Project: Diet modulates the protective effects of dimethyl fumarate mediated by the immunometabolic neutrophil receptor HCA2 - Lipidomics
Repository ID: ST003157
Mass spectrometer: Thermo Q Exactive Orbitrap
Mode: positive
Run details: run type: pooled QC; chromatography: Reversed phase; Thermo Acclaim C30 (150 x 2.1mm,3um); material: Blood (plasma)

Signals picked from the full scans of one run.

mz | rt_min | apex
1354.783 | 7.09 | 3.8e5
935.646 | 7.09 | 3.1e5
641.415 | 7.09 | 3.0e5
786.599 | 7.09 | 3.0e5
771.530 | 7.09 | 2.8e5
1135.274 | 7.09 | 2.5e5
770.532 | 7.09 | 2.4e5
826.535 | 7.13 | 1.1e7
876.551 | 7.13 | 9.5e6
705.553 | 7.13 | 4.0e6
798.564 | 7.13 | 2.2e6
894.523 | 7.13 | 1.2e6
944.538 | 7.13 | 9.4e5
494.565 | 7.13 | 8.9e5
727.536 | 7.13 | 8.4e5
776.574 | 7.13 | 6.9e5
820.546 | 7.13 | 6.4e5
1401.040 | 7.13 | 5.9e5
842.509 | 7.13 | 5.9e5
766.537 | 7.13 | 5.3e5
1528.088 | 7.13 | 4.7e5
785.464 | 7.13 | 3.4e5
531.401 | 7.13 | 2.6e5
726.504 | 7.17 | 8.9e6
791.528 | 7.17 | 2.2e6
874.556 | 7.17 | 1.6e6
739.513 | 7.17 | 1.0e6
664.467 | 7.17 | 6.6e5
1424.092 | 7.17 | 5.9e5
859.515 | 7.17 | 5.8e5
808.516 | 7.17 | 5.6e5
927.502 | 7.17 | 4.5e5
1427.053 | 7.17 | 3.9e5
683.548 | 7.17 | 3.9e5
995.488 | 7.17 | 3.8e5
897.540 | 7.17 | 3.1e5
1503.086 | 7.17 | 2.6e5
794.491 | 7.22 | 1.0e6
634.480 | 7.22 | 8.6e5
747.850 | 7.22 | 7.9e5
1169.715 | 7.22 | 6.9e5
719.569 | 7.22 | 5.4e5
958.622 | 7.22 | 4.5e5
1191.699 | 7.22 | 4.1e5
647.504 | 7.22 | 2.7e5
959.125 | 7.22 | 2.6e5
445.367 | 7.26 | 8.4e5
733.174 | 7.26 | 7.5e5
1430.834 | 7.26 | 6.2e5
1452.816 | 7.26 | 3.5e5
1154.724 | 7.26 | 3.4e5
1477.072 | 7.26 | 3.4e5
913.628 | 7.26 | 3.3e5
881.589 | 7.26 | 2.9e5
844.506 | 7.30 | 2.3e6
757.547 | 7.30 | 1.9e6
694.524 | 7.30 | 1.1e6
1105.696 | 7.30 | 5.8e5
792.495 | 7.30 | 5.3e5
1083.714 | 7.30 | 4.6e5
912.495 | 7.30 | 4.0e5
654.530 | 7.30 | 3.7e5
980.483 | 7.30 | 3.1e5
1530.047 | 7.30 | 2.8e5
738.504 | 7.30 | 2.2e5
829.678 | 7.34 | 7.3e5
850.593 | 7.34 | 5.7e5
861.495 | 7.34 | 4.6e5
1243.751 | 7.34 | 4.6e5
936.609 | 7.34 | 3.7e5
1090.746 | 7.34 | 3.5e5
1398.806 | 7.34 | 3.4e5
796.584 | 7.34 | 2.2e5
914.596 | 7.34 | 2.2e5
1047.220 | 7.37 | 8.5e5
762.505 | 7.37 | 8.2e5
718.499 | 7.37 | 8.1e5
1556.063 | 7.37 | 6.3e5
1068.733 | 7.37 | 5.4e5
858.524 | 7.37 | 2.9e5
838.597 | 7.37 | 2.7e5
851.659 | 7.37 | 2.4e5
774.563 | 7.41 | 5.5e6
920.538 | 7.41 | 4.9e6
630.446 | 7.41 | 3.5e6
868.524 | 7.41 | 1.6e6
796.546 | 7.41 | 1.3e6
830.634 | 7.41 | 9.3e5
590.480 | 7.41 | 9.1e5
988.525 | 7.41 | 7.3e5
830.676 | 7.41 | 6.8e5
703.824 | 7.41 | 6.3e5
925.270 | 7.41 | 5.5e5
812.521 | 7.41 | 5.4e5
1606.083 | 7.41 | 5.1e5
924.268 | 7.41 | 5.0e5
1056.512 | 7.41 | 4.6e5
889.619 | 7.41 | 3.9e5
892.582 | 7.41 | 3.3e5
621.488 | 7.41 | 2.6e5
801.647 | 7.41 | 2.3e5
872.574 | 7.41 | 2.2e5
870.522 | 7.44 | 4.6e6
783.562 | 7.44 | 4.6e6
1632.096 | 7.44 | 1.5e6
818.509 | 7.44 | 1.4e6
1682.113 | 7.44 | 1.2e6
937.527 | 7.44 | 9.3e5
887.513 | 7.44 | 9.1e5
1660.130 | 7.44 | 7.5e5
938.509 | 7.44 | 5.7e5
764.517 | 7.44 | 5.6e5
910.509 | 7.44 | 5.2e5
1662.137 | 7.44 | 5.2e5
1006.497 | 7.44 | 4.0e5
1217.313 | 7.44 | 3.8e5
828.045 | 7.44 | 3.7e5
934.554 | 7.44 | 3.2e5
860.491 | 7.44 | 3.1e5
1124.499 | 7.44 | 2.7e5
1506.047 | 7.44 | 2.7e5
743.460 | 7.44 | 2.3e5
820.507 | 7.48 | 5.3e6
727.574 | 7.48 | 3.2e6
1582.079 | 7.48 | 2.4e6
1532.064 | 7.48 | 2.1e6
677.559 | 7.48 | 2.1e6
1510.079 | 7.48 | 2.0e6
429.372 | 7.48 | 1.9e6
742.537 | 7.48 | 1.7e6
768.494 | 7.48 | 1.6e6
1482.047 | 7.48 | 1.6e6
1460.070 | 7.48 | 1.3e6
1024.706 | 7.48 | 9.9e5
780.493 | 7.48 | 9.5e5
1046.720 | 7.48 | 9.5e5
749.555 | 7.48 | 7.4e5
1167.803 | 7.48 | 7.3e5
699.540 | 7.48 | 5.6e5
777.587 | 7.48 | 5.4e5
693.445 | 7.48 | 5.2e5
848.576 | 7.48 | 5.2e5
1192.307 | 7.48 | 5.1e5
810.478 | 7.48 | 4.9e5
810.593 | 7.48 | 3.9e5
884.536 | 7.48 | 3.6e5
573.487 | 7.48 | 3.5e5
839.601 | 7.48 | 3.5e5
803.036 | 7.48 | 3.5e5
1600.048 | 7.48 | 3.1e5
873.532 | 7.48 | 2.5e5
623.503 | 7.54 | 3.3e6
798.563 | 7.54 | 2.1e6
900.558 | 7.54 | 1.8e6
730.470 | 7.54 | 1.4e6
837.495 | 7.54 | 1.0e6
1491.864 | 7.54 | 7.5e5
905.516 | 7.54 | 6.8e5
834.524 | 7.54 | 4.9e5
778.027 | 7.54 | 4.8e5
485.359 | 7.54 | 4.7e5
1074.485 | 7.54 | 2.9e5
1475.842 | 7.58 | 1.1e6
894.523 | 7.58 | 8.6e5
689.149 | 7.58 | 6.0e5
674.474 | 7.58 | 4.1e5
721.585 | 7.63 | 4.9e6
1486.084 | 7.63 | 1.7e6
1508.064 | 7.63 | 1.7e6
1002.694 | 7.63 | 1.1e6
914.509 | 7.63 | 9.4e5
864.515 | 7.63 | 7.7e5
824.578 | 7.63 | 7.2e5
1180.810 | 7.63 | 5.1e5
711.540 | 7.69 | 1.1e7
846.522 | 7.69 | 6.5e6
1534.079 | 7.69 | 4.0e6
803.603 | 7.69 | 3.5e6
880.583 | 7.69 | 3.3e6
1558.079 | 7.69 | 2.4e6
794.510 | 7.69 | 1.9e6
1181.315 | 7.69 | 1.7e6
1517.105 | 7.69 | 1.7e6
814.535 | 7.69 | 1.6e6
1467.085 | 7.69 | 1.3e6
1227.752 | 7.69 | 1.2e6
1249.736 | 7.69 | 1.0e6
825.585 | 7.69 | 9.9e5
1602.074 | 7.69 | 9.7e5
1626.081 | 7.69 | 7.5e5
1168.304 | 7.69 | 7.3e5
1193.314 | 7.69 | 6.1e5
719.460 | 7.69 | 6.0e5
1658.111 | 7.69 | 5.6e5
815.600 | 7.69 | 4.9e5
1244.788 | 7.69 | 4.7e5
1205.817 | 7.69 | 4.5e5
649.517 | 7.69 | 4.0e5
1650.064 | 7.69 | 3.5e5
1634.111 | 7.74 | 1.2e7
896.537 | 7.74 | 9.8e6
1512.098 | 7.74 | 4.7e6
844.522 | 7.74 | 3.6e6
1206.322 | 7.74 | 2.9e6
1231.834 | 7.74 | 2.6e6
1652.082 | 7.74 | 2.4e6
738.505 | 7.74 | 2.2e6
692.522 | 7.74 | 2.0e6
549.487 | 7.74 | 1.8e6
1240.820 | 7.74 | 1.7e6
913.526 | 7.74 | 1.6e6
788.520 | 7.74 | 1.5e6
980.681 | 7.74 | 1.2e6
1585.605 | 7.74 | 1.2e6
964.523 | 7.74 | 1.2e6
829.049 | 7.74 | 1.1e6
804.045 | 7.74 | 8.1e5
910.549 | 7.74 | 7.5e5
886.507 | 7.74 | 7.3e5
1597.103 | 7.74 | 7.2e5
865.620 | 7.74 | 7.2e5
1621.086 | 7.74 | 5.6e5
597.486 | 7.74 | 5.6e5
256.299 | 7.74 | 3.6e5
1608.094 | 7.81 | 2.5e6
734.576 | 7.81 | 1.9e6
1219.331 | 7.81 | 7.6e5
1218.320 | 7.81 | 5.9e5
1677.079 | 7.81 | 5.9e5
818.567 | 7.85 | 6.2e6
764.558 | 7.85 | 4.2e6
958.666 | 7.85 | 1.1e6
881.514 | 7.89 | 1.0e7
859.531 | 7.89 | 9.4e6
903.496 | 7.89 | 3.8e6
1740.035 | 7.89 | 2.2e6
741.553 | 7.89 | 2.0e6
1616.076 | 7.89 | 1.8e6
1735.083 | 7.89 | 1.7e6
1639.070 | 7.89 | 1.5e6
1661.049 | 7.89 | 1.3e6
1709.054 | 7.89 | 1.2e6
1659.038 | 7.89 | 9.3e5
1720.066 | 7.89 | 9.0e5
313.272 | 7.89 | 5.2e5
718.537 | 7.92 | 5.2e6
1663.069 | 7.92 | 4.1e6
1685.053 | 7.92 | 2.2e6
1194.323 | 7.92 | 1.6e6
1087.685 | 7.92 | 1.5e6
715.575 | 7.92 | 1.4e6
842.619 | 7.92 | 9.5e5
936.653 | 7.92 | 9.3e5
1604.087 | 7.92 | 5.6e5
1685.557 | 7.92 | 5.3e5
1694.054 | 7.92 | 3.9e5
1538.113 | 7.97 | 7.1e6
1641.089 | 7.97 | 5.8e6
1560.096 | 7.97 | 4.7e6
1610.109 | 7.97 | 4.4e6
1182.825 | 7.97 | 2.3e6
738.542 | 7.97 | 2.3e6
1586.612 | 7.97 | 2.2e6
889.526 | 7.97 | 1.8e6
1207.834 | 7.97 | 1.7e6
1183.328 | 7.97 | 1.5e6
794.057 | 7.97 | 1.0e6
790.572 | 7.97 | 9.3e5
1635.583 | 7.97 | 9.2e5
1230.329 | 7.97 | 8.8e5
1766.050 | 7.97 | 7.6e5
817.051 | 7.97 | 6.7e5
714.506 | 7.97 | 6.6e5
1624.088 | 7.97 | 6.1e5
792.043 | 7.97 | 4.7e5
1699.070 | 7.97 | 4.6e5
1242.324 | 7.97 | 4.1e5
902.574 | 8.01 | 1.1e7
1667.107 | 8.01 | 4.1e6
782.629 | 8.01 | 3.9e6
820.524 | 8.01 | 3.8e6
907.530 | 8.01 | 3.7e6
885.547 | 8.01 | 3.5e6
1195.330 | 8.01 | 3.4e6
586.437 | 8.01 | 2.9e6
1689.086 | 8.01 | 2.6e6
1639.154 | 8.01 | 1.8e6
1550.114 | 8.01 | 1.8e6
805.053 | 8.01 | 1.7e6
1711.071 | 8.01 | 1.7e6
1574.109 | 8.01 | 1.6e6
1654.097 | 8.01 | 1.5e6
782.451 | 8.01 | 1.4e6
1660.133 | 8.01 | 1.0e6
841.618 | 8.01 | 1.0e6
745.479 | 8.01 | 1.0e6
1678.081 | 8.01 | 8.9e5
911.616 | 8.01 | 6.9e5
1744.065 | 8.01 | 6.3e5
1648.078 | 8.01 | 5.3e5
1722.078 | 8.01 | 5.0e5
1675.068 | 8.01 | 5.0e5
1673.062 | 8.01 | 4.3e5
872.537 | 8.07 | 9.4e6
790.535 | 8.07 | 3.9e6
764.522 | 8.07 | 2.3e6
664.527 | 8.07 | 2.2e6
1617.087 | 8.07 | 2.0e6
1288.962 | 8.07 | 1.7e6
1640.072 | 8.07 | 1.6e6
940.523 | 8.07 | 1.2e6
929.508 | 8.07 | 1.2e6
804.472 | 8.07 | 7.9e5
814.570 | 8.07 | 7.1e5
892.627 | 8.07 | 6.7e5
862.508 | 8.07 | 5.6e5
1008.512 | 8.07 | 5.5e5
852.559 | 8.13 | 7.1e6
878.568 | 8.13 | 5.9e6
507.402 | 8.13 | 5.6e6
857.518 | 8.13 | 3.5e6
835.533 | 8.13 | 3.0e6
779.606 | 8.13 | 9.8e5
914.638 | 8.13 | 7.4e5
844.586 | 8.13 | 4.7e5
946.556 | 8.13 | 4.4e5
882.599 | 8.19 | 2.4e6
1498.840 | 8.19 | 2.0e6
690.541 | 8.19 | 7.1e5
829.679 | 8.19 | 4.7e5
601.519 | 8.23 | 8.6e6
623.504 | 8.23 | 7.3e6
839.554 | 8.23 | 4.2e6
1476.858 | 8.23 | 3.2e6
816.551 | 8.23 | 3.1e6
1493.885 | 8.23 | 1.9e6
883.532 | 8.23 | 1.8e6
861.547 | 8.23 | 1.4e6
822.527 | 8.23 | 1.3e6
1605.092 | 8.23 | 5.3e5
871.116 | 8.23 | 4.3e5
740.560 | 8.29 | 8.2e6
846.523 | 8.29 | 5.9e6
816.590 | 8.29 | 4.4e6
834.526 | 8.29 | 1.8e6
794.512 | 8.29 | 1.7e6
1535.084 | 8.29 | 1.6e6
762.541 | 8.29 | 1.3e6
838.570 | 8.29 | 6.9e5
715.544 | 8.29 | 4.9e5
691.575 | 8.29 | 4.3e5
881.582 | 8.29 | 2.9e5
740.523 | 8.31 | 3.3e6
649.518 | 8.31 | 2.0e6
1222.850 | 8.31 | 1.4e6
863.512 | 8.31 | 1.3e6
828.604 | 8.31 | 9.4e5
622.480 | 8.31 | 7.9e5
805.620 | 8.36 | 1.0e7
896.536 | 8.36 | 7.7e6
800.581 | 8.36 | 1.3e6
750.564 | 8.36 | 1.2e6
1548.096 | 8.36 | 1.1e6
1550.112 | 8.41 | 6.3e6
766.574 | 8.41 | 5.2e6
1610.110 | 8.41 | 4.6e6
1623.114 | 8.41 | 3.4e6
2072.389 | 8.41 | 2.1e6
1459.120 | 8.41 | 2.0e6
2013.396 | 8.41 | 1.8e6
1575.114 | 8.41 | 1.7e6
1651.093 | 8.41 | 1.1e6
1654.098 | 8.41 | 1.0e6
1622.118 | 8.41 | 1.0e6
807.508 | 8.47 | 9.7e6
2440.674 | 8.47 | 9.7e6
1986.394 | 8.47 | 9.2e6
1634.614 | 8.47 | 6.8e6
2038.896 | 8.47 | 6.8e6
1576.129 | 8.47 | 5.3e6
1573.125 | 8.47 | 4.9e6
1582.616 | 8.47 | 4.7e6
1964.410 | 8.47 | 4.4e6
1584.619 | 8.47 | 3.9e6
685.561 | 8.47 | 3.8e6
1571.623 | 8.47 | 3.6e6
807.673 | 8.47 | 3.5e6
1231.334 | 8.47 | 3.1e6
1179.831 | 8.47 | 2.9e6
2026.392 | 8.47 | 2.7e6
1428.124 | 8.47 | 2.6e6
2026.899 | 8.47 | 2.4e6
1485.133 | 8.47 | 2.4e6
1220.341 | 8.47 | 2.2e6
1988.400 | 8.47 | 2.2e6
1522.120 | 8.47 | 2.1e6
698.557 | 8.47 | 1.8e6
2416.673 | 8.47 | 1.7e6
790.576 | 8.47 | 1.7e6
2012.893 | 8.47 | 1.5e6
